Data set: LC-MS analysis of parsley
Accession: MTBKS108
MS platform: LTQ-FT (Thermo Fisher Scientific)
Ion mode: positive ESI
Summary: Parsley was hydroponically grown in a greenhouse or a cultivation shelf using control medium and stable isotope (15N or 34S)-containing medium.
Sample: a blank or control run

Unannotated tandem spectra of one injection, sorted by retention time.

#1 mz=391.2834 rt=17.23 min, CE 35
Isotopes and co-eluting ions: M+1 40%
121.907 (5), 149.019 (79), 149.903 (100), 167.115 (35), 190.914 (9), 199.885 (8), 259.218 (9), 279.047 (44), 279.751 (7), 286.344 (6), 302.998 (10), 309.264 (19), 321.236 (5), 329.293 (11), 335.032 (18), 346.068 (29), 347.034 (24), 348.660 (18), 350.071 (12), 351.027 (54), 364.275 (6), 374.035 (27), 374.883 (19), 378.949 (44), 383.053 (8)

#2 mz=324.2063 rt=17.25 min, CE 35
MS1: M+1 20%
268.177 (100)

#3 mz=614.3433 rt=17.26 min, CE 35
207.075 (21), 286.018 (16), 371.354 (22), 533.717 (28), 567.766 (52), 572.875 (28), 586.965 (14), 589.402 (13), 595.834 (100), 596.823 (57), 602.770 (27)

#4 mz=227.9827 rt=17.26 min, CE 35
186.954 (100), 210.081 (16)

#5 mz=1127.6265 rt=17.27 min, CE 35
1090.369 (100)

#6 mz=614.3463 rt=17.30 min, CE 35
567.926 (92), 569.134 (61), 570.813 (31), 572.384 (14), 578.799 (100), 590.572 (38), 596.056 (69), 597.017 (58), 598.898 (25)

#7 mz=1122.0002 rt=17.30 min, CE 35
766.363 (5), 778.247 (9), 790.132 (8), 858.189 (6), 878.204 (20), 879.207 (10), 890.172 (37), 891.224 (10), 990.177 (100), 991.224 (14)

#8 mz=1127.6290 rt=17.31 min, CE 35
1110.630 (100), 1127.618 (43)

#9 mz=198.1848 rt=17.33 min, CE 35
66.992 (24), 69.035 (49), 70.993 (14), 72.043 (28), 78.947 (21), 80.988 (50), 82.933 (100), 83.905 (6), 84.947 (6), 86.083 (16), 92.962 (37), 95.028 (49), 97.008 (88), 100.053 (27), 106.970 (51), 109.107 (16), 111.105 (39), 114.108 (29), 121.022 (56), 123.034 (5), 124.020 (7), 125.045 (19), 128.132 (26), 135.006 (19), 139.086 (7), 142.173 (6), 154.092 (5), 157.058 (30), 163.174 (19), 180.060 (38), 180.943 (5)

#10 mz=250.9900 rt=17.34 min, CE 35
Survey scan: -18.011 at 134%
98.946 (5), 107.086 (5), 115.131 (5), 116.972 (13), 136.102 (20), 151.006 (4), 174.791 (42), 180.193 (13), 180.992 (5), 204.962 (7), 207.052 (12), 208.967 (37), 209.950 (62), 221.058 (6), 222.231 (6), 223.062 (18), 227.921 (11), 232.975 (100), 234.983 (33), 236.225 (5)

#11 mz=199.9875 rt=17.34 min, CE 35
158.913 (100), 182.014 (7)

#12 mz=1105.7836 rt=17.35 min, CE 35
954.455 (100), 1059.985 (58)

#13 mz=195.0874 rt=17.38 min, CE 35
89.041 (8), 133.046 (10), 138.039 (100), 151.057 (6), 176.906 (44)

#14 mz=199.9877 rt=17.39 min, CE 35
158.973 (100), 181.934 (7)

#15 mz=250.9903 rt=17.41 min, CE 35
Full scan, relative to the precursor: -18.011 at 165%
99.028 (5), 101.075 (6), 136.084 (11), 137.064 (6), 174.944 (28), 180.073 (6), 181.050 (6), 194.064 (5), 195.081 (9), 205.061 (8), 209.093 (17), 209.930 (42), 223.015 (7), 227.934 (27), 233.089 (100), 234.902 (13), 236.223 (5)

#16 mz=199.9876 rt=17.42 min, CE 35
158.968 (100), 182.013 (6)

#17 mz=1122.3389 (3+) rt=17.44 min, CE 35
555.064 (6), 646.182 (5), 666.125 (6), 667.016 (4), 678.375 (4), 765.938 (11), 767.065 (6), 778.157 (7), 878.247 (15), 879.143 (10), 890.079 (33), 891.294 (7), 990.114 (100), 991.029 (25)

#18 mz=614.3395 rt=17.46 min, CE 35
294.216 (14), 327.173 (13), 351.209 (25), 381.883 (7), 502.231 (8), 534.186 (12), 542.100 (14), 552.803 (4), 554.732 (10), 558.225 (11), 567.706 (7), 568.875 (22), 572.848 (100), 581.187 (6), 586.425 (52), 595.852 (32), 606.127 (38)

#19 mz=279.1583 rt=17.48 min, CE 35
149.047 (45), 167.016 (35), 200.940 (5), 204.838 (100), 221.142 (4), 232.818 (4), 234.970 (5), 237.727 (63), 261.127 (44)

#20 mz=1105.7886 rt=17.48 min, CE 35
835.398 (99), 1097.120 (100)

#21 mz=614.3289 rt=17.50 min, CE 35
405.299 (38), 417.825 (7), 487.986 (39), 488.701 (13), 532.843 (37), 567.793 (100), 569.673 (20), 573.048 (34), 578.762 (67), 588.859 (9), 592.105 (98), 596.042 (43), 596.821 (31), 599.854 (9), 605.911 (32)

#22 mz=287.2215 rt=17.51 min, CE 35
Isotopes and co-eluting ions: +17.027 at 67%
124.938 (6), 151.168 (5), 161.146 (11), 185.178 (4), 199.019 (10), 209.123 (4), 213.074 (7), 214.945 (6), 222.968 (17), 224.889 (32), 225.978 (16), 243.100 (8), 244.122 (7), 245.020 (10), 245.922 (26), 269.055 (100), 269.855 (24), 271.067 (9)

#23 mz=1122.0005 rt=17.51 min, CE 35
665.872 (6), 668.378 (5), 678.199 (11), 766.475 (13), 778.278 (11), 779.158 (7), 790.281 (7), 858.268 (4), 877.368 (4), 878.119 (43), 879.238 (9), 890.136 (49), 891.373 (12), 990.111 (100), 991.135 (16)

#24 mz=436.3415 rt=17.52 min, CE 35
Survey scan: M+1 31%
289.252 (5), 319.255 (6), 327.707 (5), 390.934 (23), 392.070 (100), 395.884 (12), 419.149 (25), 430.829 (6)

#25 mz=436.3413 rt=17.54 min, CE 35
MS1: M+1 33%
390.995 (100)

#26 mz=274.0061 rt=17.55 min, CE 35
123.002 (5), 147.163 (9), 191.151 (6), 199.075 (7), 217.122 (9), 230.176 (28), 231.256 (12), 232.981 (100), 243.231 (5), 245.296 (8), 246.055 (12), 247.217 (8), 255.239 (39), 256.120 (47)

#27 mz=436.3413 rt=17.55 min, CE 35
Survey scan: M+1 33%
166.880 (13), 265.139 (4), 293.257 (5), 345.059 (6), 390.968 (34), 392.089 (100), 395.950 (29), 409.117 (12), 413.760 (5), 418.988 (32)

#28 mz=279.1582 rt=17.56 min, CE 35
148.964 (38), 166.963 (36), 201.074 (12), 205.004 (100), 237.252 (24), 238.036 (51), 256.020 (8), 261.123 (37)

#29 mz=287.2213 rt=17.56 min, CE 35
99.132 (8), 110.942 (6), 125.092 (29), 130.894 (6), 163.030 (11), 183.074 (7), 185.143 (10), 189.176 (25), 199.057 (15), 212.262 (7), 215.071 (31), 222.922 (45), 224.931 (36), 227.153 (9), 231.268 (22), 243.063 (7), 245.004 (9), 245.978 (60), 257.020 (5), 259.051 (21), 260.035 (5), 266.839 (8), 269.039 (100), 271.010 (31), 272.789 (13)

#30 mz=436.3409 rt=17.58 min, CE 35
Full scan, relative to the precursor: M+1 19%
148.873 (5), 391.003 (100), 394.924 (5), 417.946 (8)

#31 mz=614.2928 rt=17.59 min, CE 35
388.109 (20), 484.908 (17), 519.148 (8), 553.572 (27), 572.724 (44), 577.943 (8), 578.927 (81), 585.829 (22), 587.725 (27), 588.779 (40), 595.848 (100), 596.793 (26)

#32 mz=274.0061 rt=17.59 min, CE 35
92.904 (8), 121.130 (5), 165.212 (7), 175.216 (10), 196.037 (5), 201.253 (12), 202.237 (8), 202.979 (10), 210.108 (12), 214.232 (8), 217.127 (33), 217.953 (8), 226.049 (5), 229.079 (12), 231.240 (7), 232.800 (99), 241.026 (13), 246.986 (19), 250.967 (8), 255.206 (81), 255.909 (100), 256.843 (19), 259.237 (17)

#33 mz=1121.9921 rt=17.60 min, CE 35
778.050 (7), 878.080 (36), 890.138 (24), 970.142 (6), 990.084 (100), 991.000 (16)

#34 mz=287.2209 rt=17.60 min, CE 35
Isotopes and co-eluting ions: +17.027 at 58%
99.057 (9), 131.005 (11), 139.142 (4), 148.997 (4), 159.114 (16), 163.056 (10), 172.087 (5), 175.016 (6), 178.048 (12), 183.135 (10), 189.069 (20), 197.169 (10), 199.022 (27), 203.233 (6), 211.207 (14), 223.005 (22), 224.965 (87), 227.131 (24), 231.126 (15), 241.004 (14), 243.170 (5), 245.816 (88), 246.783 (5), 255.024 (12), 259.245 (31), 261.134 (13), 267.163 (22), 269.270 (100), 271.104 (16), 272.112 (18), 278.080 (5), 284.354 (9), 285.019 (4)

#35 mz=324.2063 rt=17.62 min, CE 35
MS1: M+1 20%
268.136 (100)

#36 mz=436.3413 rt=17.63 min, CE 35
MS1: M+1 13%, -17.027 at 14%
391.055 (100)

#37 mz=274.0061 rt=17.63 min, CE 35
149.154 (16), 150.916 (8), 158.051 (7), 163.103 (8), 175.193 (17), 177.135 (11), 185.016 (6), 192.142 (11), 199.255 (18), 200.194 (6), 203.239 (8), 212.150 (7), 213.261 (8), 214.896 (16), 216.149 (20), 217.062 (9), 230.151 (17), 233.096 (75), 242.169 (5), 246.873 (10), 255.148 (55), 255.829 (100), 256.867 (18)

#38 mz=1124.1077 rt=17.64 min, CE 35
680.107 (100), 859.108 (55), 877.855 (28), 891.993 (42), 991.029 (60), 992.264 (34)

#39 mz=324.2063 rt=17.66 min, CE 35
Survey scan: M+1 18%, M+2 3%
268.135 (100)

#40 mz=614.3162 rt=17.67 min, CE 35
221.097 (29), 254.057 (35), 412.438 (61), 439.203 (25), 481.228 (31), 518.435 (36), 527.151 (10), 551.011 (53), 552.211 (69), 557.852 (28), 570.875 (27), 572.767 (76), 594.788 (100), 595.845 (29), 596.635 (16)
